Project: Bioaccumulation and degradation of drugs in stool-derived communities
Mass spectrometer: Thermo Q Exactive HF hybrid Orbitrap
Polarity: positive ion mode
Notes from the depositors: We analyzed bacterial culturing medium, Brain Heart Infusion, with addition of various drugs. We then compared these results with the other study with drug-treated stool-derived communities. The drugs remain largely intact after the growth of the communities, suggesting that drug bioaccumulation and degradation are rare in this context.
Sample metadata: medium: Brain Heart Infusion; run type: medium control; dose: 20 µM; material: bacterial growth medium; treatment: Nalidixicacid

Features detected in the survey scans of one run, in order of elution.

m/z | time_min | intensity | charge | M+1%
72.0813 | 0.34 | 4.1e6 | 1 | 4
238.2278 | 0.34 | 3.3e6 | - | -
115.1232 | 0.34 | 2.7e6 | - | -
140.9618 | 0.34 | 2.6e6 | 1 | 14
464.7226 | 0.34 | 2.5e6 | 1 | 13
211.1997 | 0.34 | 2.2e6 | - | -
88.0761 | 0.34 | 2.1e6 | - | -
233.9148 | 0.34 | 1.9e6 | - | -
111.9685 | 0.34 | 1.8e6 | - | -
235.9131 | 0.34 | 1.7e6 | - | -
87.0044 | 0.34 | 1.6e6 | - | -
366.7979 | 0.34 | 1.6e6 | - | -
96.0811 | 0.34 | 1.5e6 | - | -
137.1073 | 0.34 | 1.5e6 | - | -
313.1437 | 0.34 | 1.4e6 | - | -
143.1543 | 0.34 | 1.2e6 | - | -
145.9544 | 0.34 | 1.2e6 | - | -
129.1023 | 0.34 | 1.1e6 | - | -
186.1682 | 0.34 | 1.1e6 | - | -
100.9324 | 0.34 | 1.0e6 | - | -
184.1525 | 0.34 | 8.3e5 | - | -
115.9643 | 0.34 | 8.2e5 | - | -
212.0741 | 0.34 | 7.0e5 | - | -
70.0656 | 0.34 | 6.7e5 | - | -
130.0975 | 0.34 | 6.5e5 | - | -
114.9644 | 0.34 | 6.1e5 | - | -
114.9672 | 0.34 | 5.2e5 | - | -
363.8011 | 0.34 | 5.0e5 | - | -
112.0759 | 0.34 | 4.8e5 | - | -
99.0109 | 0.34 | 4.4e5 | - | -
338.8030 | 0.34 | 4.3e5 | - | -
300.8974 | 0.34 | 4.2e5 | - | -
197.1287 | 0.34 | 3.9e5 | - | -
368.7937 | 0.34 | 3.6e5 | - | -
163.9906 | 0.34 | 3.5e5 | - | -
147.0132 | 0.34 | 3.3e5 | - | -
359.8187 | 0.34 | 4.6e6 | 1 | 12
285.8935 | 0.34 | 3.6e6 | - | -
118.0653 | 0.34 | 3.0e6 | - | -
336.8027 | 0.34 | 2.9e6 | - | -
303.9041 | 0.34 | 1.9e6 | - | -
223.9885 | 0.34 | 1.9e6 | - | -
72.9376 | 0.34 | 1.6e6 | - | -
505.7493 | 0.34 | 1.6e6 | - | -
364.7976 | 0.34 | 1.3e6 | - | -
286.8915 | 0.34 | 1.2e6 | - | -
107.0706 | 0.34 | 9.8e5 | - | -
327.9181 | 0.34 | 9.1e5 | - | -
128.9509 | 0.34 | 9.0e5 | - | -
116.9721 | 0.34 | 8.9e5 | - | -
95.9738 | 0.34 | 8.8e5 | - | -
357.8234 | 0.34 | 8.7e5 | - | -
145.9792 | 0.34 | 8.7e5 | - | -
291.8843 | 0.34 | 8.6e5 | - | -
130.9664 | 0.34 | 7.8e5 | - | -
462.7271 | 0.34 | 7.0e5 | - | -
314.8497 | 0.34 | 5.8e5 | - | -
318.8866 | 0.34 | 5.8e5 | - | -
279.1594 | 0.34 | 5.4e5 | - | -
98.9618 | 0.34 | 5.2e5 | - | -
503.7539 | 0.34 | 5.1e5 | - | -
147.9773 | 0.34 | 4.9e5 | - | -
309.8954 | 0.34 | 4.9e5 | - | -
114.9565 | 0.34 | 4.7e5 | - | -
96.9616 | 0.34 | 4.5e5 | - | -
163.9650 | 0.34 | 4.5e5 | - | -
103.1314 | 0.34 | 4.3e5 | - | -
313.9289 | 0.34 | 4.1e5 | - | -
112.9562 | 0.34 | 3.9e5 | - | -
160.9695 | 0.34 | 3.5e5 | - | -
326.9201 | 0.35 | 2.8e6 | - | -
405.8241 | 0.35 | 1.6e6 | - | -
142.9912 | 0.35 | 1.0e6 | - | -
355.8763 | 0.35 | 7.1e5 | - | -
177.9797 | 0.35 | 5.1e5 | - | -
185.9833 | 0.35 | 4.8e5 | - | -
125.9724 | 0.35 | 4.8e5 | - | -
377.8292 | 0.35 | 4.6e5 | - | -
107.5176 | 0.35 | 4.5e5 | - | -
589.3971 | 0.36 | 3.7e6 | 1 | 44
124.0871 | 0.36 | 3.3e6 | - | -
181.9884 | 0.36 | 2.1e6 | - | -
536.1658 | 0.36 | 1.5e6 | 1 | 44
180.1595 | 0.36 | 1.2e6 | - | -
708.5115 | 0.36 | 1.2e6 | 1 | 66
169.9774 | 0.36 | 9.9e5 | - | -
433.8193 | 0.36 | 9.3e5 | - | -
332.9108 | 0.36 | 9.1e5 | - | -
137.0001 | 0.36 | 6.9e5 | - | -
202.1228 | 0.36 | 6.9e5 | - | -
419.3153 | 0.36 | 3.5e5 | - | -
197.0009 | 0.36 | 3.4e5 | - | -
88.1125 | 0.36 | 2.1e6 | - | -
125.0711 | 0.36 | 1.9e6 | - | -
166.0975 | 0.36 | 1.8e6 | - | -
448.2905 | 0.36 | 1.3e6 | - | -
680.4805 | 0.36 | 1.1e6 | 1 | 40
692.3450 | 0.36 | 9.4e5 | 1 | 36
201.9911 | 0.36 | 9.0e5 | - | -
663.4532 | 0.36 | 7.2e5 | - | -
129.9587 | 0.36 | 6.5e5 | - | -
183.9848 | 0.36 | 6.5e5 | - | -
400.8452 | 0.36 | 5.8e5 | - | -
209.9461 | 0.36 | 5.0e5 | - | -
137.9878 | 0.36 | 4.7e5 | - | -
565.5664 | 0.36 | 4.2e5 | - | -
654.3319 | 0.36 | 4.1e5 | - | -
537.5353 | 0.36 | 3.8e5 | - | -
449.8143 | 0.36 | 3.8e5 | - | -
160.9645 | 0.36 | 3.7e5 | - | -
199.0005 | 0.36 | 3.6e5 | - | -
200.9958 | 0.37 | 3.5e6 | - | -
403.2327 | 0.37 | 1.4e6 | - | -
110.5220 | 0.37 | 1.2e6 | - | -
488.1942 | 0.37 | 1.1e6 | - | -
205.1435 | 0.38 | 3.0e6 | - | -
477.3649 | 0.38 | 9.7e5 | - | -
358.2012 | 0.38 | 8.6e5 | - | -
605.3920 | 0.38 | 8.3e5 | - | -
362.2174 | 0.38 | 5.2e5 | - | -
228.0073 | 0.38 | 5.0e5 | - | -
325.2007 | 0.38 | 4.6e5 | - | -
569.4060 | 0.38 | 3.7e6 | - | -
87.0445 | 0.38 | 2.9e6 | - | -
351.2354 | 0.38 | 1.8e6 | - | -
338.3417 | 0.38 | 1.4e6 | - | -
226.0120 | 0.38 | 1.2e6 | - | -
177.1121 | 0.38 | 1.0e6 | - | -
158.1540 | 0.38 | 4.6e5 | - | -
228.1957 | 0.38 | 4.6e5 | - | -
559.1655 | 0.39 | 3.1e6 | 1 | 29
600.1921 | 0.39 | 2.5e6 | 1 | 33
179.1543 | 0.39 | 2.4e6 | - | -
213.1387 | 0.39 | 1.7e6 | - | -
239.1275 | 0.39 | 8.9e5 | - | -
163.0755 | 0.39 | 5.3e5 | - | -
393.2199 | 0.39 | 4.9e5 | - | -
380.3370 | 0.39 | 3.8e5 | - | -
459.2405 | 0.40 | 4.0e6 | 1 | 23
172.9565 | 0.40 | 2.7e6 | - | -
359.3156 | 0.40 | 2.1e6 | - | -
248.1476 | 0.40 | 1.9e6 | - | -
130.0500 | 0.40 | 1.9e6 | - | -
454.2617 | 0.40 | 1.6e6 | - | -
232.0984 | 0.40 | 1.3e6 | - | -
313.2736 | 0.40 | 1.0e6 | - | -
250.1649 | 0.40 | 9.7e5 | - | -
147.1129 | 0.40 | 9.6e5 | - | -
165.1388 | 0.40 | 9.4e5 | - | -
64.0163 | 0.40 | 6.8e5 | - | -
217.1068 | 0.40 | 6.7e5 | - | -
174.9534 | 0.40 | 6.4e5 | - | -
178.1227 | 0.40 | 6.2e5 | - | -
574.1617 | 0.40 | 6.0e5 | - | -
199.9755 | 0.40 | 4.2e5 | - | -
187.0503 | 0.40 | 4.5e6 | 1 | 10
331.2844 | 0.40 | 3.5e6 | - | -
369.0647 | 0.40 | 3.5e6 | - | -
426.2305 | 0.40 | 2.5e6 | - | -
234.1317 | 0.40 | 2.3e6 | 2 | 27
135.0918 | 0.40 | 1.6e6 | - | -
188.0947 | 0.40 | 1.2e6 | - | -
151.1230 | 0.40 | 1.2e6 | - | -
369.2461 | 0.40 | 1.1e6 | - | -
500.2670 | 0.40 | 1.0e6 | - | -
175.1190 | 0.40 | 9.9e5 | - | -
188.0006 | 0.40 | 8.4e5 | - | -
218.0684 | 0.40 | 6.8e5 | - | -
181.0145 | 0.40 | 4.4e5 | - | -
341.3056 | 0.40 | 3.9e5 | - | -
256.1080 | 0.41 | 4.4e6 | - | -
327.2530 | 0.41 | 4.2e6 | - | -
531.1343 | 0.41 | 3.8e6 | 1 | 30
572.1608 | 0.41 | 3.1e6 | - | -
60.0449 | 0.41 | 2.9e6 | - | -
453.1677 | 0.41 | 2.8e6 | - | -
355.2846 | 0.41 | 2.7e6 | - | -
345.2638 | 0.41 | 2.3e6 | - | -
373.2951 | 0.41 | 2.2e6 | - | -
472.2359 | 0.41 | 2.2e6 | - | -
306.1813 | 0.41 | 2.0e6 | - | -
222.1853 | 0.41 | 1.9e6 | - | -
271.0484 | 0.41 | 1.9e6 | - | -
348.3113 | 0.41 | 1.6e6 | - | -
291.1454 | 0.41 | 1.6e6 | - | -
341.9238 | 0.41 | 6.9e5 | - | -
401.2405 | 0.41 | 6.5e5 | - | -
184.9894 | 0.41 | 6.2e5 | - | -
119.0858 | 0.41 | 3.2e6 | - | -
219.0767 | 0.41 | 2.9e6 | - | -
229.1338 | 0.41 | 1.3e6 | - | -
311.1855 | 0.41 | 1.3e6 | - | -
207.1591 | 0.41 | 1.1e6 | - | -
91.0547 | 0.41 | 8.3e5 | - | -
186.1489 | 0.41 | 4.0e5 | - | -
200.1647 | 0.41 | 3.6e5 | - | -
149.1173 | 0.42 | 3.5e6 | - | -
111.0205 | 0.42 | 3.0e6 | - | -
138.0914 | 0.42 | 2.7e6 | - | -
224.0117 | 0.42 | 2.5e6 | - | -
170.1176 | 0.42 | 1.8e6 | - | -
184.1334 | 0.42 | 1.7e6 | - | -
73.0653 | 0.42 | 1.6e6 | - | -
151.0755 | 0.42 | 1.6e6 | - | -
218.1176 | 0.42 | 1.2e6 | - | -
253.1546 | 0.42 | 1.2e6 | - | -
112.0182 | 0.42 | 1.0e6 | - | -
97.0652 | 0.42 | 1.0e6 | - | -
242.2842 | 0.42 | 9.9e5 | - | -
164.1071 | 0.42 | 8.9e5 | - | -
209.1650 | 0.42 | 8.8e5 | - | -
148.0758 | 0.42 | 7.6e5 | - | -
320.2070 | 0.42 | 6.7e5 | - | -
99.0444 | 0.42 | 6.1e5 | - | -
150.0915 | 0.42 | 5.9e5 | - | -
183.1016 | 0.42 | 4.9e5 | - | -
95.0859 | 0.42 | 4.9e5 | - | -
306.1910 | 0.42 | 4.7e5 | - | -
194.0815 | 0.42 | 4.3e5 | - | -
172.1333 | 0.42 | 4.3e5 | - | -
380.2282 | 0.42 | 3.3e5 | - | -
193.1701 | 0.43 | 4.7e6 | - | -
231.1128 | 0.43 | 3.7e6 | 1 | 18
227.1755 | 0.43 | 3.6e6 | - | -
181.1336 | 0.43 | 3.4e6 | - | -
135.1017 | 0.43 | 3.3e6 | - | -
213.1598 | 0.43 | 3.0e6 | - | -
116.1436 | 0.43 | 2.9e6 | - | -
207.1857 | 0.43 | 2.6e6 | - | -
430.2009 | 0.43 | 2.6e6 | - | -
110.5221 | 0.43 | 2.6e6 | - | -
207.1130 | 0.43 | 2.0e6 | - | -
393.1221 | 0.43 | 2.0e6 | - | -
359.8190 | 0.43 | 1.9e6 | - | -
193.1337 | 0.43 | 1.9e6 | - | -
179.1543 | 0.43 | 1.9e6 | - | -
95.0608 | 0.43 | 1.7e6 | - | -
368.1271 | 0.43 | 1.7e6 | - | -
178.0864 | 0.43 | 1.7e6 | - | -
356.2547 | 0.43 | 1.7e6 | - | -
227.1544 | 0.43 | 1.6e6 | - | -
168.1020 | 0.43 | 1.6e6 | - | -
138.0551 | 0.43 | 1.6e6 | - | -
422.3479 | 0.43 | 1.6e6 | - | -
274.2743 | 0.43 | 1.6e6 | - | -
354.1113 | 0.43 | 1.5e6 | - | -
285.8937 | 0.43 | 1.5e6 | - | -
342.1814 | 0.43 | 1.4e6 | - | -
453.3074 | 0.43 | 1.4e6 | - | -
261.1599 | 0.43 | 1.4e6 | - | -
195.1494 | 0.43 | 1.4e6 | - | -
166.0975 | 0.43 | 1.3e6 | - | -
433.8194 | 0.43 | 1.3e6 | - | -
196.1334 | 0.43 | 1.2e6 | - | -
209.1287 | 0.43 | 1.2e6 | - | -
182.1178 | 0.43 | 1.2e6 | - | -
97.5147 | 0.43 | 1.2e6 | - | -
130.1592 | 0.43 | 1.2e6 | - | -
140.0707 | 0.43 | 1.2e6 | - | -
230.1176 | 0.43 | 1.1e6 | - | -
219.1128 | 0.43 | 1.1e6 | - | -
256.1594 | 0.43 | 1.1e6 | - | -
130.0865 | 0.43 | 1.1e6 | - | -
166.1228 | 0.43 | 1.0e6 | - | -
405.8244 | 0.43 | 1.0e6 | - | -
327.9184 | 0.43 | 1.0e6 | - | -
336.2019 | 0.43 | 1.0e6 | - | -
332.9113 | 0.43 | 1.0e6 | - | -
196.0970 | 0.43 | 9.7e5 | - | -
173.0922 | 0.43 | 9.5e5 | - | -
223.1443 | 0.43 | 9.4e5 | - | -
201.1024 | 0.43 | 9.0e5 | - | -
65.0061 | 0.43 | 8.9e5 | - | -
350.1003 | 0.43 | 8.8e5 | - | -
247.1440 | 0.43 | 8.7e5 | - | -
202.1440 | 0.43 | 8.7e5 | - | -
194.1175 | 0.43 | 8.3e5 | - | -
311.0692 | 0.43 | 8.3e5 | - | -
267.1706 | 0.43 | 8.2e5 | - | -
418.2341 | 0.43 | 8.1e5 | - | -
109.5219 | 0.43 | 8.0e5 | - | -
190.0863 | 0.43 | 7.7e5 | - | -
236.1283 | 0.43 | 7.6e5 | - | -
115.0756 | 0.43 | 7.6e5 | - | -
450.3794 | 0.43 | 7.6e5 | - | -
205.0173 | 0.43 | 7.5e5 | - | -
241.0970 | 0.43 | 7.4e5 | - | -
318.7924 | 0.43 | 7.4e5 | - | -
208.0970 | 0.43 | 7.4e5 | - | -
286.8920 | 0.43 | 7.2e5 | - | -
219.1745 | 0.43 | 7.2e5 | - | -
148.0605 | 0.43 | 6.9e5 | - | -
83.0608 | 0.43 | 6.6e5 | - | -
324.2017 | 0.43 | 6.4e5 | - | -
206.0813 | 0.43 | 6.1e5 | - | -
193.0973 | 0.43 | 6.0e5 | - | -
235.0866 | 0.43 | 5.9e5 | - | -
174.0916 | 0.43 | 5.9e5 | - | -
186.0915 | 0.43 | 5.6e5 | - | -
384.2129 | 0.43 | 5.3e5 | - | -
200.1072 | 0.43 | 4.9e5 | - | -
283.1652 | 0.43 | 4.8e5 | - | -
160.0970 | 0.43 | 4.7e5 | - | -
106.0502 | 0.43 | 4.4e5 | - | -
141.0659 | 0.43 | 4.3e5 | - | -
128.1072 | 0.43 | 4.3e5 | - | -
101.0600 | 0.43 | 4.2e5 | - | -
127.0392 | 0.43 | 4.0e5 | - | -
257.1285 | 0.43 | 3.7e5 | - | -
222.1127 | 0.43 | 3.7e5 | - | -
88.1125 | 0.43 | 3.9e6 | - | -
210.1126 | 0.43 | 2.8e6 | - | -
326.9203 | 0.43 | 2.1e6 | - | -
158.0813 | 0.43 | 1.6e6 | - | -
179.1180 | 0.43 | 1.5e6 | - | -
212.1415 | 0.43 | 9.8e5 | - | -
532.0102 | 0.43 | 9.4e5 | - | -
88.0761 | 0.43 | 9.1e5 | - | -
136.0758 | 0.43 | 9.0e5 | - | -
246.8625 | 0.43 | 8.8e5 | - | -
301.2123 | 0.43 | 8.7e5 | - | -
61.2815 | 0.43 | 8.2e5 | - | -
122.0603 | 0.43 | 7.7e5 | - | -
169.1336 | 0.43 | 7.3e5 | - | -
177.1023 | 0.43 | 6.3e5 | - | -
89.0601 | 0.43 | 6.3e5 | - | -
175.0867 | 0.43 | 5.9e5 | - | -
252.1707 | 0.43 | 5.7e5 | - | -
303.9042 | 0.43 | 5.6e5 | - | -
427.1066 | 0.43 | 5.4e5 | - | -
205.0973 | 0.43 | 5.4e5 | - | -
343.0580 | 0.43 | 5.4e5 | - | -
358.1763 | 0.43 | 5.1e5 | - | -
61.2825 | 0.43 | 5.1e5 | - | -
291.8849 | 0.43 | 4.5e5 | - | -
161.0710 | 0.43 | 4.1e5 | - | -
183.1129 | 0.44 | 3.0e6 | - | -
90.0553 | 0.44 | 2.9e6 | - | -
386.0801 | 0.44 | 2.8e6 | 1 | 18
199.1887 | 0.44 | 1.1e6 | - | -
146.0812 | 0.44 | 7.7e5 | - | -
186.1126 | 0.44 | 7.2e5 | - | -
169.0608 | 0.44 | 6.7e5 | - | -
384.0641 | 0.44 | 4.1e5 | - | -
174.0762 | 0.44 | 3.7e5 | - | -
370.0521 | 0.45 | 1.8e6 | 1 | 18
311.1966 | 0.45 | 7.0e5 | - | -
160.0758 | 0.45 | 7.0e5 | - | -
189.1023 | 0.45 | 6.0e5 | - | -
306.1212 | 0.45 | 4.9e5 | - | -
322.0954 | 0.45 | 3.9e5 | - | -
130.0654 | 0.45 | 3.7e5 | - | -
119.0606 | 0.45 | 3.6e5 | - | -
327.0301 | 0.45 | 3.6e5 | - | -
515.9826 | 0.45 | 3.4e5 | - | -
124.0759 | 0.45 | 1.8e6 | - | -
151.0867 | 0.45 | 1.6e6 | - | -
133.0762 | 0.45 | 1.5e6 | - | -
108.0811 | 0.45 | 1.5e6 | - | -
300.1708 | 0.45 | 1.0e6 | - | -
192.1132 | 0.45 | 8.8e5 | - | -
268.0506 | 0.45 | 6.7e5 | - | -
104.0709 | 0.45 | 6.6e5 | - | -
286.1552 | 0.45 | 6.2e5 | - | -
127.0868 | 0.45 | 6.1e5 | - | -
107.0528 | 0.45 | 5.8e5 | - | -
218.1541 | 0.45 | 3.4e5 | - | -
114.0916 | 0.46 | 4.6e6 | - | -
220.1445 | 0.46 | 2.5e6 | 1 | 12
188.0931 | 0.46 | 1.9e6 | - | -
188.0742 | 0.46 | 1.4e6 | - | -
140.1071 | 0.46 | 1.1e6 | - | -
215.1391 | 0.46 | 6.0e5 | - | -
126.0552 | 0.46 | 5.3e5 | - | -
162.0663 | 0.47 | 4.7e6 | - | -
239.9955 | 0.47 | 2.6e6 | - | -
128.0708 | 0.47 | 2.3e6 | - | -
385.9259 | 0.47 | 2.1e6 | 1 | 18
326.0800 | 0.47 | 2.0e6 | 1 | 16
233.1033 | 0.47 | 1.8e6 | - | -
120.0447 | 0.47 | 1.6e6 | - | -
379.1067 | 0.47 | 1.2e6 | - | -
61.0402 | 0.47 | 1.2e6 | - | -
201.9911 | 0.47 | 9.8e5 | - | -
192.1021 | 0.47 | 8.2e5 | - | -
198.1241 | 0.47 | 7.1e5 | - | -
147.0918 | 0.47 | 5.7e5 | - | -
336.0846 | 0.47 | 5.2e5 | - | -
367.1065 | 0.47 | 5.1e5 | - | -
318.8869 | 0.47 | 5.1e5 | - | -
360.0233 | 0.47 | 4.8e5 | - | -
427.0625 | 0.47 | 4.7e5 | - | -
149.0234 | 0.47 | 3.8e5 | - | -
281.0222 | 0.47 | 3.0e6 | 1 | 12
258.0062 | 0.47 | 3.6e5 | - | -
379.9628 | 0.47 | 3.4e5 | - | -
86.0969 | 0.48 | 4.1e6 | - | -
255.0766 | 0.48 | 2.2e6 | - | -
133.1054 | 0.48 | 1.0e6 | - | -
201.1236 | 0.48 | 7.9e5 | - | -
